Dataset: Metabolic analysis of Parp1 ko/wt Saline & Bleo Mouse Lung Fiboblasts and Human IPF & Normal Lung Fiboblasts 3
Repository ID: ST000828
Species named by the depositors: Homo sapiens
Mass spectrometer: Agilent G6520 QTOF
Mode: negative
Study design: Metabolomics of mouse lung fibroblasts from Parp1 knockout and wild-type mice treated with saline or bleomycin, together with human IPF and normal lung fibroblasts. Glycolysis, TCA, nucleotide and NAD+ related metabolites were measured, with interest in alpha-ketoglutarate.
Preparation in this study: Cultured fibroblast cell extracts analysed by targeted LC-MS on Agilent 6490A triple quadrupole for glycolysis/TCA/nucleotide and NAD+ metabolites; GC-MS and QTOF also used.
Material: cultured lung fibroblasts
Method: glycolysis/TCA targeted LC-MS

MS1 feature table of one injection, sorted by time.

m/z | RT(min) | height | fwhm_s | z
192.958 | 12.92 | 6.0e2 | 22 | -
693.977 | 12.92 | 5.5e2 | 13 | -
1063.018 | 12.94 | 5.6e2 | 79 | -
132.900 | 12.94 | 5.5e2 | 10 | -
968.005 | 12.96 | 1.0e3 | 10 | -
253.217 | 12.96 | 8.1e2 | 12 | -
250.038 | 12.96 | 5.9e2 | 13 | -
271.083 | 12.96 | 4.8e2 | 9 | -
470.245 | 12.97 | 5.4e2 | 11 | -
174.953 | 13.01 | 6.9e2 | 38 | -
999.010 | 13.01 | 5.0e2 | 14 | -
807.995 | 13.02 | 1.1e3 | 13 | -
1080.007 | 13.02 | 6.1e2 | 75 | -
345.085 | 13.06 | 9.3e2 | 17 | -
325.013 | 13.06 | 6.5e2 | 9 | -
235.181 | 13.06 | 6.2e2 | 19 | -
693.964 | 13.07 | 5.3e2 | 4 | -
276.048 | 13.09 | 6.4e2 | 41 | -
250.036 | 13.11 | 5.2e2 | 8 | -
176.046 | 13.14 | 6.9e2 | 7 | -
174.989 | 13.14 | 6.2e2 | 8 | -
909.053 | 13.14 | 5.3e2 | 92 | -
281.248 | 13.16 | 8.6e2 | 23 | -
423.091 | 13.16 | 5.6e2 | 16 | -
94.924 | 13.16 | 5.3e2 | 58 | -
968.007 | 13.17 | 8.2e2 | 8 | -
325.018 | 13.17 | 7.4e2 | 9 | -
136.933 | 13.17 | 7.4e2 | 10 | -
152.937 | 13.19 | 7.4e2 | 29 | -
118.970 | 13.19 | 5.3e2 | 5 | -
171.136 | 13.21 | 9.7e2 | 14 | -
177.028 | 13.21 | 5.6e2 | 17 | -
121.030 | 13.22 | 9.6e2 | 24 | -
194.905 | 13.22 | 9.5e2 | 17 | -
286.909 | 13.24 | 8.2e2 | 29 | -
253.214 | 13.24 | 7.1e2 | 18 | -
223.020 | 13.24 | 6.8e2 | 7 | -
270.936 | 13.24 | 5.5e2 | 13 | -
271.153 | 13.24 | 5.3e2 | 11 | -
158.083 | 13.26 | 5.4e2 | 27 | -
978.977 | 13.26 | 5.4e2 | 117 | -
135.897 | 13.27 | 6.8e2 | 7 | -
250.038 | 13.27 | 5.2e2 | 9 | -
728.990 | 13.29 | 6.4e2 | 42 | -
269.245 | 13.29 | 6.0e2 | 46 | -
257.820 | 13.29 | 5.0e2 | 42 | -
472.247 | 13.29 | 4.9e2 | 19 | -
199.803 | 13.31 | 5.0e2 | 28 | -
258.919 | 13.32 | 8.5e2 | 19 | -
882.031 | 13.32 | 5.9e2 | 28 | -
305.021 | 13.34 | 9.7e2 | 12 | -
581.957 | 13.34 | 7.0e2 | 17 | -
939.998 | 13.34 | 5.8e2 | 42 | -
118.968 | 13.34 | 5.2e2 | 22 | -
255.822 | 13.34 | 5.1e2 | 20 | -
693.971 | 13.37 | 5.1e2 | 22 | -
171.137 | 13.40 | 1.1e3 | 8 | -
325.016 | 13.42 | 7.8e2 | 11 | -
253.217 | 13.42 | 7.7e2 | 38 | -
235.178 | 13.42 | 6.8e2 | 28 | -
1008.001 | 13.42 | 5.9e2 | 27 | -
227.202 | 13.44 | 8.2e2 | 5 | -
194.908 | 13.44 | 6.9e2 | 12 | -
121.031 | 13.44 | 6.9e2 | 10 | -
327.009 | 13.44 | 4.8e2 | 6 | -
171.103 | 13.45 | 1.1e3 | 25 | -
195.032 | 13.45 | 8.7e2 | 28 | -
581.961 | 13.45 | 5.7e2 | 13 | -
135.894 | 13.47 | 8.4e2 | 45 | -
316.059 | 13.47 | 6.3e2 | 27 | -
270.939 | 13.47 | 5.7e2 | 23 | -
129.050 | 13.47 | 5.6e2 | 14 | -
423.091 | 13.47 | 5.4e2 | 33 | -
312.905 | 13.47 | 4.9e2 | 25 | -
223.018 | 13.49 | 5.9e2 | 4 | -
136.929 | 13.50 | 4.8e2 | 5 | -
209.934 | 13.52 | 7.2e2 | 27 | -
115.075 | 13.54 | 8.9e2 | 46 | -
311.162 | 13.54 | 5.3e2 | 9 | -
281.246 | 13.55 | 9.5e2 | 39 | -
263.053 | 13.55 | 8.9e2 | 26 | -
286.912 | 13.55 | 8.6e2 | 23 | -
250.979 | 13.55 | 8.0e2 | 44 | -
258.922 | 13.57 | 8.6e2 | 7 | -
305.024 | 13.59 | 8.1e2 | 15 | -
388.128 | 13.59 | 6.3e2 | 68 | -
195.034 | 13.59 | 6.0e2 | 9 | -
160.842 | 13.59 | 5.9e2 | 32 | -
116.072 | 13.60 | 5.3e2 | 7 | -
174.954 | 13.62 | 8.3e2 | 16 | -
142.020 | 13.62 | 7.0e2 | 51 | -
581.952 | 13.67 | 5.7e2 | 21 | -
1007.989 | 13.67 | 5.6e2 | 21 | -
223.021 | 13.67 | 5.5e2 | 15 | -
129.090 | 13.69 | 7.9e2 | 90 | -
192.069 | 13.69 | 5.3e2 | 10 | -
856.983 | 13.70 | 8.3e2 | 54 | -
176.983 | 13.70 | 7.8e2 | 22 | -
325.019 | 13.70 | 7.8e2 | 15 | -
271.157 | 13.70 | 6.7e2 | 48 | -
157.085 | 13.70 | 6.4e2 | 7 | -
339.033 | 13.70 | 5.7e2 | 23 | -
513.298 | 13.70 | 5.0e2 | 15 | -
515.286 | 13.70 | 4.9e2 | 9 | -
171.137 | 13.72 | 1.1e3 | 16 | -
258.923 | 13.72 | 8.8e2 | 8 | -
435.082 | 13.74 | 5.9e2 | 49 | -
470.255 | 13.77 | 6.9e2 | 56 | -
276.047 | 13.77 | 6.4e2 | 11 | -
227.201 | 13.80 | 1.0e3 | 34 | -
271.085 | 13.80 | 4.9e2 | 18 | -
325.015 | 13.82 | 1.0e3 | 13 | -
663.350 | 13.82 | 4.9e2 | 28 | -
388.133 | 13.84 | 5.1e2 | 8 | -
983.988 | 13.85 | 1.1e3 | 8 | 1
116.971 | 13.85 | 1.0e3 | 45 | -
173.956 | 13.85 | 5.3e2 | 95 | -
199.168 | 13.85 | 5.1e2 | 36 | -
635.360 | 13.85 | 4.9e2 | 20 | -
195.807 | 13.87 | 7.1e2 | 9 | -
142.020 | 13.87 | 6.4e2 | 19 | -
234.922 | 13.87 | 5.0e2 | 6 | -
263.050 | 13.89 | 9.3e2 | 8 | -
329.088 | 13.90 | 6.8e2 | 10 | -
136.933 | 13.90 | 6.4e2 | 26 | -
250.040 | 13.92 | 6.8e2 | 32 | -
982.595 | 13.92 | 6.0e2 | 8 | -
192.958 | 13.92 | 5.2e2 | 29 | -
984.015 | 13.95 | 8.7e2 | 7 | -
250.982 | 13.97 | 7.0e2 | 12 | -
312.907 | 13.97 | 5.1e2 | 20 | -
984.001 | 13.98 | 9.8e2 | 13 | -
330.921 | 13.98 | 7.0e2 | 15 | -
171.136 | 14.00 | 1.0e3 | 22 | -
250.979 | 14.00 | 9.1e2 | 12 | -
195.036 | 14.00 | 6.6e2 | 7 | -
187.094 | 14.00 | 5.9e2 | 20 | -
417.067 | 14.03 | 5.3e2 | 21 | -
209.932 | 14.05 | 6.2e2 | 13 | -
276.047 | 14.07 | 6.2e2 | 8 | -
158.080 | 14.07 | 5.7e2 | 8 | -
253.215 | 14.07 | 5.4e2 | 16 | -
233.920 | 14.07 | 4.8e2 | 4 | -
193.053 | 14.10 | 9.9e2 | 65 | -
174.987 | 14.10 | 6.7e2 | 15 | -
327.017 | 14.10 | 6.0e2 | 20 | -
1005.968 | 14.12 | 7.8e2 | 62 | -
208.068 | 14.12 | 6.7e2 | 9 | -
192.954 | 14.12 | 5.0e2 | 9 | -
252.979 | 14.13 | 6.5e2 | 14 | -
958.237 | 14.13 | 6.4e2 | 12 | -
234.919 | 14.13 | 6.1e2 | 19 | -
882.026 | 14.13 | 5.4e2 | 33 | -
116.070 | 14.13 | 5.2e2 | 27 | -
1063.016 | 14.15 | 6.6e2 | 58 | -
982.614 | 14.15 | 4.8e2 | 8 | -
983.999 | 14.18 | 1.1e3 | 5 | -
515.285 | 14.18 | 4.9e2 | 5 | -
227.201 | 14.20 | 8.1e2 | 33 | -
316.062 | 14.20 | 6.6e2 | 68 | -
269.247 | 14.20 | 5.2e2 | 19 | -
669.457 | 14.22 | 7.9e2 | 21 | 1
199.803 | 14.22 | 6.6e2 | 40 | -
663.351 | 14.22 | 4.9e2 | 16 | -
235.180 | 14.23 | 5.6e2 | 24 | -
709.943 | 14.25 | 8.0e2 | 14 | -
209.931 | 14.25 | 7.5e2 | 6 | -
223.021 | 14.25 | 6.0e2 | 29 | -
1007.989 | 14.25 | 5.7e2 | 29 | -
909.054 | 14.25 | 5.6e2 | 102 | -
135.895 | 14.25 | 5.5e2 | 10 | -
882.019 | 14.25 | 5.0e2 | 26 | -
171.102 | 14.27 | 8.9e2 | 56 | -
160.842 | 14.28 | 7.5e2 | 24 | -
271.156 | 14.28 | 6.1e2 | 17 | -
253.219 | 14.30 | 6.0e2 | 7 | -
250.039 | 14.30 | 6.0e2 | 8 | -
388.131 | 14.30 | 5.5e2 | 4 | -
197.809 | 14.32 | 1.0e3 | 11 | -
487.282 | 14.32 | 9.3e2 | 41 | -
489.278 | 14.32 | 5.2e2 | 22 | -
177.034 | 14.32 | 5.1e2 | 9 | -
270.936 | 14.32 | 4.8e2 | 10 | -
470.255 | 14.33 | 1.0e3 | 54 | -
233.922 | 14.35 | 5.0e2 | 13 | -
209.935 | 14.37 | 7.3e2 | 16 | -
262.060 | 14.37 | 4.8e2 | 10 | -
581.953 | 14.38 | 7.7e2 | 14 | -
1008.005 | 14.38 | 5.4e2 | 9 | -
347.088 | 14.38 | 5.0e2 | 20 | -
655.442 | 14.40 | 6.5e2 | 11 | -
208.068 | 14.40 | 5.0e2 | 8 | -
195.035 | 14.42 | 7.4e2 | 8 | -
253.216 | 14.42 | 5.3e2 | 17 | -
143.107 | 14.43 | 9.7e2 | 50 | -
423.091 | 14.45 | 5.5e2 | 31 | -
160.840 | 14.47 | 5.7e2 | 21 | -
263.052 | 14.50 | 8.6e2 | 22 | -
327.014 | 14.50 | 7.1e2 | 15 | -
330.923 | 14.50 | 5.2e2 | 10 | -
488.268 | 14.50 | 5.2e2 | 8 | -
982.284 | 14.52 | 8.3e2 | 8 | -
176.047 | 14.53 | 9.0e2 | 9 | -
211.930 | 14.55 | 5.2e2 | 5 | -
517.279 | 14.56 | 5.8e2 | 20 | -
250.042 | 14.56 | 5.4e2 | 11 | -
209.066 | 14.56 | 5.2e2 | 10 | -
983.993 | 14.58 | 9.1e2 | 14 | -
287.905 | 14.58 | 6.1e2 | 7 | -
290.903 | 14.58 | 5.3e2 | 10 | -
258.918 | 14.60 | 9.8e2 | 9 | -
388.132 | 14.60 | 7.0e2 | 25 | -
212.926 | 14.60 | 6.8e2 | 33 | -
270.936 | 14.60 | 6.5e2 | 11 | -
489.282 | 14.60 | 6.2e2 | 8 | -
192.957 | 14.60 | 6.2e2 | 14 | -
116.969 | 14.60 | 5.8e2 | 9 | -
661.372 | 14.60 | 5.4e2 | 54 | -
142.019 | 14.60 | 5.3e2 | 33 | -
472.247 | 14.60 | 5.0e2 | 33 | -
281.248 | 14.61 | 7.1e2 | 62 | -
171.104 | 14.61 | 6.9e2 | 9 | -
341.022 | 14.61 | 5.3e2 | 7 | -
250.037 | 14.61 | 5.2e2 | 10 | -
199.168 | 14.61 | 5.2e2 | 26 | -
501.264 | 14.61 | 4.9e2 | 11 | -
233.921 | 14.63 | 7.7e2 | 7 | -
1080.006 | 14.63 | 6.9e2 | 121 | -
269.245 | 14.63 | 5.8e2 | 22 | -
513.293 | 14.63 | 5.8e2 | 50 | -
292.888 | 14.63 | 5.0e2 | 12 | -
115.075 | 14.65 | 9.8e2 | 63 | -
195.034 | 14.65 | 7.0e2 | 22 | -
276.049 | 14.65 | 5.5e2 | 28 | -
984.012 | 14.66 | 1.1e3 | 6 | -
158.079 | 14.68 | 5.1e2 | 9 | -
287.912 | 14.70 | 5.9e2 | 19 | -
470.253 | 14.71 | 9.3e2 | 63 | -
212.929 | 14.71 | 7.6e2 | 19 | -
227.197 | 14.71 | 6.4e2 | 15 | -
978.979 | 14.71 | 5.1e2 | 36 | -
285.100 | 14.73 | 1.1e3 | 23 | -
250.980 | 14.73 | 1.0e3 | 58 | -
135.893 | 14.73 | 6.5e2 | 29 | -
284.266 | 14.75 | 8.9e2 | 11 | -
489.274 | 14.75 | 6.7e2 | 8 | -
327.013 | 14.75 | 5.3e2 | 7 | -
515.286 | 14.75 | 5.0e2 | 18 | -
982.298 | 14.76 | 8.6e2 | 12 | -
263.051 | 14.76 | 7.5e2 | 30 | -
257.818 | 14.76 | 5.2e2 | 16 | -
330.921 | 14.80 | 6.3e2 | 11 | -
503.266 | 14.80 | 5.6e2 | 9 | -
233.924 | 14.81 | 7.4e2 | 25 | -
982.458 | 14.81 | 6.6e2 | 13 | -
208.070 | 14.81 | 6.2e2 | 16 | -
501.262 | 14.81 | 5.6e2 | 16 | -
417.072 | 14.81 | 5.4e2 | 13 | -
1007.991 | 14.81 | 5.2e2 | 45 | -
882.029 | 14.81 | 5.0e2 | 13 | -
635.360 | 14.83 | 6.0e2 | 17 | -
276.045 | 14.85 | 6.9e2 | 10 | -
327.018 | 14.86 | 8.7e2 | 22 | -
171.134 | 14.86 | 8.4e2 | 14 | -
253.217 | 14.86 | 5.1e2 | 14 | -
364.888 | 14.88 | 8.6e2 | 21 | -
193.054 | 14.90 | 9.1e2 | 10 | -
209.068 | 14.90 | 6.1e2 | 11 | -
195.031 | 14.91 | 7.8e2 | 26 | -
472.253 | 14.91 | 5.7e2 | 7 | -
311.168 | 14.91 | 5.3e2 | 33 | -
211.930 | 14.93 | 6.1e2 | 16 | -
160.841 | 14.93 | 5.8e2 | 29 | -
305.019 | 14.95 | 5.4e2 | 15 | -
1063.026 | 14.95 | 5.1e2 | 20 | -
192.957 | 14.95 | 5.1e2 | 18 | -
176.044 | 14.96 | 8.8e2 | 59 | -
199.805 | 14.96 | 6.7e2 | 14 | -
284.268 | 15.00 | 9.3e2 | 23 | -
330.919 | 15.00 | 5.8e2 | 7 | -
423.090 | 15.01 | 6.0e2 | 25 | -
635.361 | 15.01 | 5.0e2 | 14 | -
212.926 | 15.03 | 8.0e2 | 16 | -
227.201 | 15.05 | 1.0e3 | 23 | -
171.101 | 15.05 | 8.8e2 | 55 | -
339.031 | 15.05 | 8.5e2 | 118 | -
248.040 | 15.06 | 8.8e2 | 6 | -
281.244 | 15.06 | 7.4e2 | 10 | -
193.050 | 15.08 | 7.3e2 | 6 | -
635.353 | 15.08 | 6.2e2 | 49 | -
271.156 | 15.08 | 5.1e2 | 20 | -
345.087 | 15.10 | 9.0e2 | 37 | -
250.977 | 15.10 | 7.4e2 | 15 | -
341.028 | 15.10 | 6.6e2 | 14 | -
982.365 | 15.10 | 5.9e2 | 6 | -
310.903 | 15.11 | 6.3e2 | 18 | -
227.199 | 15.13 | 9.1e2 | 16 | -
208.068 | 15.13 | 5.6e2 | 11 | -
129.088 | 15.14 | 8.1e2 | 5 | -
292.890 | 15.16 | 1.0e3 | 28 | -
269.249 | 15.16 | 7.3e2 | 10 | -
197.806 | 15.18 | 1.0e3 | 90 | -
503.273 | 15.19 | 7.5e2 | 22 | -
663.339 | 15.19 | 5.1e2 | 17 | -
336.898 | 15.21 | 5.0e2 | 36 | -
116.971 | 15.23 | 1.0e3 | 54 | -
171.137 | 15.23 | 8.5e2 | 30 | -
958.233 | 15.23 | 7.8e2 | 15 | -
235.179 | 15.23 | 5.7e2 | 22 | -
982.315 | 15.24 | 7.9e2 | 10 | -
1034.990 | 15.24 | 6.5e2 | 75 | -
728.988 | 15.24 | 5.2e2 | 11 | -
130.085 | 15.29 | 5.2e2 | 20 | -
366.884 | 15.31 | 6.0e2 | 19 | -
336.900 | 15.31 | 6.0e2 | 6 | -
192.957 | 15.31 | 5.7e2 | 10 | -
472.245 | 15.31 | 5.2e2 | 13 | -
171.104 | 15.33 | 7.9e2 | 8 | -
195.034 | 15.33 | 7.1e2 | 22 | -
967.992 | 15.38 | 9.2e2 | 8 | -
728.999 | 15.38 | 5.1e2 | 11 | -
693.969 | 15.38 | 5.1e2 | 18 | -
305.022 | 15.38 | 4.9e2 | 22 | -
115.075 | 15.39 | 9.2e2 | 28 | -
270.938 | 15.39 | 7.7e2 | 32 | -
330.920 | 15.39 | 7.5e2 | 14 | -
250.980 | 15.41 | 9.5e2 | 25 | -
281.247 | 15.41 | 7.1e2 | 28 | -
269.246 | 15.41 | 5.3e2 | 10 | -
417.070 | 15.44 | 5.7e2 | 20 | -
171.135 | 15.46 | 1.0e3 | 66 | -
314.904 | 15.46 | 4.8e2 | 11 | -
192.956 | 15.48 | 5.6e2 | 8 | -
341.024 | 15.48 | 5.3e2 | 14 | -
968.002 | 15.49 | 8.5e2 | 50 | 1
299.005 | 15.49 | 7.4e2 | 10 | -
263.053 | 15.49 | 7.0e2 | 21 | -
248.043 | 15.51 | 1.0e3 | 47 | -
255.820 | 15.51 | 5.0e2 | 12 | -
132.996 | 15.53 | 5.1e2 | 8 | -
435.083 | 15.54 | 6.4e2 | 22 | -
327.013 | 15.56 | 9.0e2 | 16 | -
235.179 | 15.58 | 5.2e2 | 20 | -
940.002 | 15.59 | 9.6e2 | 5 | -
856.980 | 15.59 | 8.7e2 | 64 | -
223.022 | 15.59 | 8.4e2 | 8 | -
1008.003 | 15.59 | 6.4e2 | 7 | -
978.977 | 15.59 | 6.2e2 | 68 | -
196.900 | 15.59 | 5.1e2 | 15 | -
444.237 | 15.59 | 5.1e2 | 13 | -
472.246 | 15.59 | 5.0e2 | 22 | -
310.900 | 15.61 | 1.0e3 | 84 | -
281.250 | 15.61 | 5.7e2 | 14 | -
253.215 | 15.61 | 5.4e2 | 17 | -
272.883 | 15.61 | 5.3e2 | 23 | -
214.909 | 15.63 | 5.7e2 | 6 | -
709.933 | 15.63 | 5.2e2 | 6 | -
257.925 | 15.63 | 4.9e2 | 9 | -
274.049 | 15.64 | 1.0e3 | 28 | -
882.019 | 15.64 | 7.0e2 | 56 | -
257.817 | 15.64 | 5.1e2 | 34 | -
212.927 | 15.66 | 6.3e2 | 17 | -
187.097 | 15.66 | 5.1e2 | 64 | -
285.093 | 15.68 | 6.7e2 | 8 | -
159.846 | 15.68 | 5.1e2 | 15 | -
270.941 | 15.69 | 8.5e2 | 9 | -
488.282 | 15.69 | 6.4e2 | 28 | -
269.245 | 15.69 | 5.4e2 | 9 | -
270.937 | 15.71 | 1.0e3 | 17 | -
489.279 | 15.71 | 8.5e2 | 71 | -
345.084 | 15.71 | 7.5e2 | 4 | -
160.841 | 15.71 | 7.0e2 | 60 | -
433.294 | 15.71 | 6.4e2 | 94 | -
199.803 | 15.71 | 5.9e2 | 54 | -
581.960 | 15.71 | 4.9e2 | 9 | -
330.917 | 15.74 | 1.0e3 | 32 | -
195.810 | 15.74 | 7.9e2 | 29 | -
289.909 | 15.74 | 7.0e2 | 14 | -
299.001 | 15.74 | 6.6e2 | 15 | -
339.035 | 15.74 | 6.0e2 | 14 | -
193.053 | 15.76 | 8.7e2 | 49 | -
271.155 | 15.79 | 5.5e2 | 22 | -
195.033 | 15.81 | 9.4e2 | 33 | -
345.091 | 15.81 | 6.3e2 | 19 | -
250.979 | 15.82 | 8.5e2 | 18 | -
882.010 | 15.82 | 5.9e2 | 11 | -
174.957 | 15.84 | 9.3e2 | 5 | -
1063.019 | 15.84 | 8.8e2 | 26 | -
212.931 | 15.84 | 6.0e2 | 10 | -
132.996 | 15.84 | 5.1e2 | 35 | -
192.958 | 15.84 | 4.9e2 | 25 | -
285.099 | 15.86 | 9.6e2 | 27 | -
211.930 | 15.86 | 7.6e2 | 34 | -
162.837 | 15.86 | 6.8e2 | 49 | -
235.181 | 15.86 | 6.5e2 | 4 | -
299.005 | 15.86 | 5.6e2 | 12 | -
176.045 | 15.87 | 8.3e2 | 5 | -
1007.999 | 15.87 | 5.0e2 | 7 | -
709.936 | 15.89 | 5.6e2 | 55 | -
882.024 | 15.89 | 5.3e2 | 35 | -
